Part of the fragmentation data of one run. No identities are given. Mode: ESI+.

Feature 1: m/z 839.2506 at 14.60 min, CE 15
pic 110.0717 / 10000, pic 129.1034 / 7319, pic 827.5992 / 7256, pic 766.0386 / 5415, pic 835.2589 / 4668, pic 183.1125 / 4580
pic 826.8818 / 4551, pic 136.0766 / 4304, pic 836.8283 / 4001, pic 835.3988 / 3799, pic 720.3821 / 3547, pic 764.9155 / 3455
pic 777.4183 / 3291, pic 829.0250 / 3291, pic 794.3951 / 3071, pic 813.6290 / 3010, pic 811.1276 / 2939, pic 825.4238 / 2893

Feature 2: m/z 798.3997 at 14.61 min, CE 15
pic 789.5643 / 10000, pic 110.0713 / 8315, pic 129.1039 / 7861, pic 775.3823 / 7500, pic 717.3548 / 5117, pic 136.0753 / 4795
pic 787.3790 / 4321, pic 740.7065 / 4231, pic 687.9624 / 4055, pic 741.3771 / 3994, pic 747.8593 / 3936, pic 794.3859 / 3877
pic 112.0876 / 3789, pic 130.0508 / 3679, pic 715.3395 / 3582, pic 695.7407 / 3521, pic 714.6263 / 3462, pic 562.6041 / 3433

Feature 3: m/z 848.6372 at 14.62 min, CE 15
pic 527.1575 / 10000, pic 791.2457 / 8633, pic 846.9174 / 8081, pic 129.1026 / 6128, pic 347.0993 / 6094, pic 130.0500 / 5576
pic 689.2127 / 5420, pic 509.1501 / 5010, pic 365.1051 / 4836, pic 791.9276 / 4573, pic 671.2055 / 4446, pic 817.3246 / 4346
pic 841.0315 / 4333, pic 815.7179 / 4270, pic 110.0714 / 4248, pic 845.4106 / 4226, pic 806.1973 / 4116, pic 844.7930 / 4048

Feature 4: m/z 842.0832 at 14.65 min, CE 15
pic 755.2372 / 10000, pic 136.0745 / 8267, pic 110.0715 / 5845, pic 825.5870 / 5796, pic 137.1309 / 5444, pic 133.1286 / 5146
pic 688.8455 / 4746, pic 826.9849 / 4607, pic 784.6176 / 4590, pic 821.5623 / 4556, pic 792.2128 / 4258, pic 129.1032 / 4202
pic 218.7686 / 3855, pic 818.5247 / 3787, pic 306.1327 / 3665, pic 783.9629 / 3613, pic 837.1800 / 3560, pic 300.0898 / 3474

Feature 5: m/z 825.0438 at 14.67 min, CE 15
pic 129.1025 / 10000, pic 771.7215 / 8549, pic 110.0708 / 8184, pic 815.9818 / 8067, pic 791.9158 / 7056, pic 823.4093 / 6936
pic 324.1273 / 6496, pic 822.9291 / 6492, pic 810.9380 / 6372, pic 120.0805 / 6290, pic 212.1437 / 6004, pic 779.3067 / 5928
pic 776.1533 / 5887, pic 748.2469 / 5646, pic 757.8852 / 5605, pic 772.7411 / 5485, pic 825.0499 / 5485, pic 810.4163 / 5365

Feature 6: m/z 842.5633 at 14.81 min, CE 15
pic 129.1021 / 10000, pic 120.0810 / 7554, pic 110.0719 / 7422, pic 784.4037 / 7202, pic 823.9678 / 6914, pic 763.8411 / 6797
pic 815.3268 / 6445, pic 826.0753 / 5508, pic 790.4753 / 5156, pic 834.5771 / 4890, pic 840.8099 / 4832, pic 136.0777 / 4658
pic 738.6627 / 4099, pic 838.0490 / 3982, pic 830.6158 / 3806, pic 828.7678 / 3748, pic 839.9589 / 3660, pic 828.4138 / 3630

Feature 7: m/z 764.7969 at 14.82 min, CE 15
pic 129.1031 / 10000, pic 764.8059 / 7741, pic 762.0684 / 6743, pic 706.1965 / 5717, pic 758.7946 / 5717, pic 710.5119 / 4983
pic 645.2509 / 4946, pic 757.4020 / 4808, pic 707.7141 / 4748, pic 718.0016 / 4544, pic 670.7691 / 4484, pic 753.3964 / 4220
pic 240.1326 / 4017, pic 754.3186 / 3988, pic 154.0871 / 3899, pic 602.3332 / 3810, pic 718.7076 / 3782, pic 169.0941 / 3753

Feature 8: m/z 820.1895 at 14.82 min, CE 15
pic 129.1025 / 10000, pic 110.0715 / 9414, pic 136.0741 / 9307, pic 763.4095 / 9155, pic 808.4142 / 7930, pic 120.0808 / 7896
pic 813.7949 / 7173, pic 735.1707 / 7090, pic 809.9135 / 6572, pic 172.1941 / 6533, pic 656.0482 / 6533, pic 814.4053 / 6533
pic 806.0162 / 6455, pic 774.4340 / 6255, pic 814.7524 / 6055, pic 728.3920 / 5381, pic 808.1613 / 5142, pic 797.3972 / 5059

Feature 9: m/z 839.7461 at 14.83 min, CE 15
pic 129.1027 / 10000, pic 783.6208 / 8281, pic 839.7512 / 8091, pic 120.0822 / 7979, pic 765.3972 / 7046, pic 831.5763 / 7002
pic 786.8520 / 6919, pic 743.8755 / 6709, pic 110.0727 / 6689, pic 802.0786 / 6626, pic 805.5026 / 6455, pic 833.6890 / 6372
pic 804.2376 / 5908, pic 716.3945 / 5864, pic 772.6584 / 5864, pic 171.1119 / 5781, pic 159.0906 / 5610, pic 656.3676 / 5610

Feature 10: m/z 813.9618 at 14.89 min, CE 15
pic 129.1016 / 10000, pic 120.0812 / 5366, pic 686.3817 / 4233, pic 772.9574 / 4072, pic 686.3667 / 3728, pic 136.0751 / 3647
pic 765.3810 / 3491, pic 644.3427 / 3323, pic 678.0418 / 3105, pic 110.0717 / 2957, pic 765.2358 / 2661, pic 226.1188 / 2499
pic 169.1335 / 2406, pic 209.0904 / 2402, pic 644.3616 / 2220, pic 720.5815 / 2078, pic 772.9432 / 2074, pic 686.5869 / 2015

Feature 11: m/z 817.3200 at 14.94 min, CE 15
pic 129.1028 / 10000, pic 120.0815 / 7891, pic 418.0462 / 7324, pic 229.1543 / 6855, pic 715.9354 / 5640, pic 226.1194 / 5234
pic 776.3839 / 5234, pic 210.0933 / 4675, pic 272.2990 / 4360, pic 478.1793 / 4314, pic 166.1025 / 4248, pic 137.9616 / 4202
pic 809.8560 / 4158, pic 103.0565 / 4082, pic 792.7032 / 3865, pic 136.0596 / 3640, pic 785.5135 / 3618, pic 770.1585 / 3574

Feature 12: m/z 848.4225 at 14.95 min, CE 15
pic 509.1466 / 10000, pic 689.2075 / 8730, pic 671.2000 / 8555, pic 527.1585 / 6426, pic 791.2407 / 4756, pic 347.0945 / 2795
pic 365.1044 / 1986, pic 689.2249 / 1664, pic 629.1819 / 1176, pic 120.0796 / 1102, pic 136.0745 / 990, pic 690.2109 / 856
pic 780.7556 / 854, pic 841.3873 / 689, pic 701.4012 / 635, pic 787.2307 / 618, pic 792.2418 / 607, pic 220.1935 / 594

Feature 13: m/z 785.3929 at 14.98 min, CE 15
pic 184.0716 / 10000, pic 753.8085 / 9341, pic 739.4630 / 7856, pic 110.0708 / 7632, pic 764.9389 / 7090, pic 691.0497 / 6211
pic 780.6196 / 5552, pic 778.0450 / 5439, pic 181.1005 / 5220, pic 681.1985 / 5000, pic 487.2815 / 4944, pic 715.6047 / 4944
pic 222.1230 / 4780, pic 136.0603 / 4561, pic 693.1127 / 4561, pic 129.0674 / 4504, pic 129.1011 / 4475, pic 518.2046 / 4451

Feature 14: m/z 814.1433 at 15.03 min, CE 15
pic 129.1033 / 10000, pic 120.0808 / 5288, pic 644.3463 / 3875, pic 686.5670 / 3645, pic 759.5021 / 3557, pic 644.8441 / 3545
pic 657.5643 / 3521, pic 686.9644 / 3416, pic 720.5861 / 3257, pic 806.5211 / 2852, pic 749.7939 / 2747, pic 720.3906 / 2725
pic 691.5180 / 2676, pic 810.7601 / 2625, pic 804.3047 / 2500, pic 810.3922 / 2476, pic 647.5972 / 2412, pic 752.1702 / 2324

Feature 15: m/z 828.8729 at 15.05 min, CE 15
pic 355.0688 / 10000, pic 129.1031 / 8601, pic 281.0486 / 5596, pic 221.0836 / 5559, pic 266.9959 / 4462, pic 341.0181 / 3696
pic 163.0617 / 3584, pic 817.0928 / 3150, pic 703.3891 / 3113, pic 823.4297 / 3009, pic 147.0644 / 2626, pic 780.9373 / 2624
pic 415.0364 / 2448, pic 644.8497 / 2448, pic 780.4315 / 2432, pic 208.1104 / 2411, pic 760.4075 / 2397, pic 800.3829 / 2361

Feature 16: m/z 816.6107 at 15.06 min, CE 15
pic 129.1029 / 10000, pic 810.8029 / 5288, pic 110.0724 / 5249, pic 806.1855 / 4751, pic 762.4005 / 4106, pic 777.2589 / 4053
pic 120.0791 / 3872, pic 779.9315 / 3838, pic 779.0785 / 3762, pic 815.1023 / 3542, pic 791.8835 / 3408, pic 793.0710 / 3301
pic 728.8806 / 3140, pic 765.1992 / 3113, pic 787.6701 / 3086, pic 745.3718 / 2898, pic 209.1287 / 2764, pic 771.2537 / 2710

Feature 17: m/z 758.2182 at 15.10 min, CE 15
pic 281.0505 / 10000, pic 341.0166 / 4651, pic 221.0849 / 3015, pic 147.0660 / 2883, pic 282.0508 / 2399, pic 207.0327 / 2318
pic 355.0715 / 2008, pic 283.0486 / 1694, pic 415.0427 / 1475, pic 326.9678 / 1422, pic 342.0181 / 1205, pic 758.2199 / 1180
pic 503.1031 / 1146, pic 415.0329 / 1108, pic 266.9982 / 959, pic 149.0453 / 846, pic 429.0891 / 787, pic 327.9664 / 721

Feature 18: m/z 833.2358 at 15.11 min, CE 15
pic 355.0687 / 10000, pic 281.0498 / 9673, pic 266.9987 / 5347, pic 221.0854 / 4841, pic 341.0164 / 3613, pic 357.0674 / 3237
pic 147.0663 / 3005, pic 356.0738 / 2998, pic 282.0515 / 2610, pic 207.0340 / 2456, pic 221.0807 / 2324, pic 356.0669 / 2195
pic 283.0484 / 1797, pic 415.0345 / 1340, pic 326.9670 / 1235, pic 342.0202 / 1201, pic 833.2310 / 1159, pic 817.0082 / 1124

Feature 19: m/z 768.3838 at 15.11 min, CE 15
pic 687.3606 / 10000, pic 136.0768 / 9932, pic 120.0800 / 9390, pic 110.0735 / 8369, pic 748.9383 / 7754, pic 766.3963 / 7349
pic 631.0626 / 7144, pic 759.8282 / 7007, pic 733.2964 / 6938, pic 119.0509 / 6870, pic 606.7281 / 6733, pic 723.6108 / 6597
pic 745.3755 / 5986, pic 534.3224 / 5918, pic 708.3870 / 5918, pic 768.3886 / 5918, pic 724.3325 / 5781, pic 609.8436 / 5508

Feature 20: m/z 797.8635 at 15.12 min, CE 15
pic 699.3561 / 10000, pic 689.4084 / 5571, pic 637.0867 / 5181, pic 748.9905 / 5142, pic 676.9437 / 4500, pic 793.0756 / 4214
pic 564.1809 / 4106, pic 777.9585 / 3965, pic 136.0778 / 3762, pic 602.3022 / 3713, pic 782.2232 / 3679, pic 789.4293 / 3679
pic 708.8510 / 3643, pic 770.7242 / 3501, pic 715.9705 / 3464, pic 110.0723 / 3452, pic 713.7443 / 3394, pic 775.4176 / 3394

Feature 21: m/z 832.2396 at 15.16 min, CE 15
pic 355.0692 / 10000, pic 281.0506 / 8979, pic 221.0826 / 4902, pic 341.0172 / 3306, pic 266.9999 / 3191, pic 147.0663 / 2874
pic 221.0882 / 2463, pic 356.0737 / 2307, pic 207.0319 / 2075, pic 357.0663 / 1923, pic 282.0534 / 1837, pic 356.0654 / 1598
pic 832.2449 / 1425, pic 400.9833 / 1353, pic 326.9674 / 1323, pic 283.0451 / 1245, pic 415.0331 / 1047, pic 222.0842 / 999

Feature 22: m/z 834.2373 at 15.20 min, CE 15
pic 355.0687 / 10000, pic 281.0508 / 9614, pic 356.0692 / 7500, pic 221.0842 / 5889, pic 357.0683 / 4924, pic 266.9984 / 4382
pic 341.0174 / 4365, pic 282.0547 / 3003, pic 222.0843 / 2764, pic 283.0513 / 2590, pic 342.0167 / 2065, pic 268.0012 / 1967
pic 357.0603 / 1884, pic 343.0169 / 1831, pic 283.0446 / 1744, pic 147.0641 / 1655, pic 834.2392 / 1572, pic 358.0703 / 1478

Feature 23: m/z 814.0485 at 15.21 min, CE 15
pic 686.1739 / 10000, pic 798.7312 / 8643, pic 796.5831 / 7671, pic 812.4186 / 7222, pic 129.1028 / 6636, pic 120.0813 / 6445
pic 184.0735 / 6289, pic 798.8608 / 6260, pic 686.3701 / 6069, pic 720.7504 / 5391, pic 226.1230 / 5322, pic 748.6274 / 5146
pic 707.8868 / 4709, pic 683.3635 / 4224, pic 720.9911 / 4126, pic 809.1653 / 4126, pic 812.2385 / 4077, pic 623.3620 / 4028

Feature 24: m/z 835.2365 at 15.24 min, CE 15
pic 281.0503 / 10000, pic 221.0845 / 8960, pic 355.0676 / 8960, pic 356.0700 / 8960, pic 357.0658 / 8467, pic 283.0488 / 6089
pic 282.0513 / 5962, pic 147.0660 / 5161, pic 266.9997 / 5068, pic 222.0861 / 4148, pic 341.0169 / 3870, pic 207.0309 / 3391
pic 223.0819 / 3301, pic 358.0649 / 3091, pic 355.0759 / 2874, pic 835.2414 / 2452, pic 343.0179 / 2389, pic 268.0001 / 2195

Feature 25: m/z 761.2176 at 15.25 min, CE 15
pic 281.0501 / 10000, pic 283.0465 / 5732, pic 282.0501 / 5049, pic 221.0851 / 4031, pic 147.0650 / 3257, pic 342.0182 / 2944
pic 341.0148 / 2627, pic 343.0123 / 2617, pic 505.1019 / 2260, pic 431.0868 / 2135, pic 326.9665 / 1903, pic 207.0305 / 1647
pic 222.0844 / 1617, pic 284.0519 / 1490, pic 355.0695 / 1453, pic 209.0292 / 1423, pic 761.2162 / 1420, pic 149.0444 / 1388

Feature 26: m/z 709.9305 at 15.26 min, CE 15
pic 367.1060 / 10000, pic 129.1018 / 6396, pic 226.1193 / 5454, pic 682.6990 / 4343, pic 533.8948 / 4006, pic 659.1555 / 3940
pic 707.3652 / 3838, pic 652.8134 / 3435, pic 707.2136 / 3267, pic 657.7139 / 3171, pic 636.5200 / 3164, pic 704.7283 / 3098
pic 151.1319 / 2930, pic 187.1436 / 2766, pic 704.8617 / 2693, pic 679.9480 / 2559, pic 239.1009 / 2484, pic 638.7294 / 2458

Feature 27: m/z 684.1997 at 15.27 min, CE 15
pic 341.0172 / 10000, pic 429.0892 / 4187, pic 207.0318 / 2913, pic 221.0833 / 2854, pic 147.0657 / 2610, pic 355.0675 / 2566
pic 281.0489 / 2314, pic 342.0148 / 2250, pic 343.0142 / 2218, pic 430.0910 / 2175, pic 267.0001 / 2024, pic 431.0834 / 1584
pic 324.9876 / 1144, pic 342.0240 / 1035, pic 266.9943 / 1030, pic 684.2005 / 992, pic 355.0753 / 959, pic 400.9833 / 922

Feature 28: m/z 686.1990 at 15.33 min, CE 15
pic 342.0174 / 10000, pic 221.0848 / 7671, pic 343.0190 / 6396, pic 341.0180 / 5981, pic 207.0300 / 5054, pic 431.0803 / 4436
pic 147.0655 / 4290, pic 355.0678 / 3362, pic 208.0339 / 3145, pic 429.0878 / 3071, pic 356.0715 / 2842, pic 222.0836 / 2490
pic 341.0099 / 2400, pic 402.9813 / 2397, pic 209.0290 / 2300, pic 430.0899 / 2289, pic 343.0103 / 1787, pic 344.0179 / 1777

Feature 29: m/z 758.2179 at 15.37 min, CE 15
pic 281.0507 / 10000, pic 341.0181 / 3892, pic 282.0515 / 3115, pic 221.0845 / 2649, pic 147.0661 / 2438, pic 207.0323 / 2080
pic 355.0704 / 2009, pic 326.9655 / 1921, pic 283.0483 / 1774, pic 342.0172 / 1664, pic 429.0880 / 1432, pic 266.9986 / 1372
pic 415.0339 / 1360, pic 503.1043 / 868, pic 758.2220 / 866, pic 149.0448 / 616, pic 343.0142 / 590, pic 222.0844 / 586

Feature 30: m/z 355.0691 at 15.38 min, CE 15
pic 266.9983 / 10000, pic 241.2651 / 9751, pic 250.9669 / 6938, pic 268.9967 / 3052, pic 251.9663 / 3042, pic 250.9621 / 2849
pic 326.9653 / 2634, pic 324.9852 / 2571, pic 222.9350 / 2477, pic 252.9659 / 1903, pic 267.9976 / 1625, pic 212.0957 / 1278
pic 268.9829 / 1176, pic 126.1268 / 1109, pic 326.9840 / 999, pic 176.1109 / 963, pic 223.9380 / 947, pic 341.0212 / 947

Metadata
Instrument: Waters SYNAPT G2-S
